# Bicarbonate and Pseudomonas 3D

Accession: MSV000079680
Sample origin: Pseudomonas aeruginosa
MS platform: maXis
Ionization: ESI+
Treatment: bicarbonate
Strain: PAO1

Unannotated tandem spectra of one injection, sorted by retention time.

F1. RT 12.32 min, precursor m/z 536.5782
strong (>30%): 536.5774
medium (5-30%): 255.2851 299.0665 217.0880 492.5605 447.2585 184.9056 325.8161 372.1631 421.1626 245.3104 254.2920 239.1018 263.2374 283.3156 365.2471 226.0348 358.1815

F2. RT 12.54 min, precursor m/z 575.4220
strong (>30%): 575.4233
medium (5-30%): 573.3863 463.3075 573.4905 321.1317 454.2287 257.0819 307.2679 335.2546 508.6107 321.2137 135.1181 272.9917 199.0731 175.0938 207.1379 229.0806 272.9688

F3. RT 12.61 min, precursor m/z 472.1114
strong (>30%): 172.1143 469.3772
medium (5-30%): 174.1100 116.0533 173.1226 303.0360 158.9614 287.1841 339.1619 470.3694 343.2252 470.3286 355.1668 86.0992 384.8742 243.1543 107.0871 269.1210

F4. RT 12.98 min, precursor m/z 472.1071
strong (>30%): 172.1151 173.1202 472.1033 116.0551 469.3505 335.2250 470.3794 174.1141 286.0392 177.1151 469.3192 123.1141 148.9851 288.0788 305.9070 361.0753 168.1137 307.1843

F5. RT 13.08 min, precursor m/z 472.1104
strong (>30%): 172.1168 116.0518 286.0308 472.1067 128.1434
medium (5-30%): 335.2649 288.0349 307.2260 469.3745 227.0632 260.1633 221.0028 173.1290 158.9634 432.3877 101.0686 379.4290 137.0565

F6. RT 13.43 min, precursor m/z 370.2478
strong (>30%): 124.0874
medium (5-30%): 268.2675 307.3731 189.1171 286.8830 327.9037 289.2751 170.9299 313.1853 107.0652 136.9276 187.8851 88.0747 331.2199 202.9004 254.8563 197.0622 242.9125
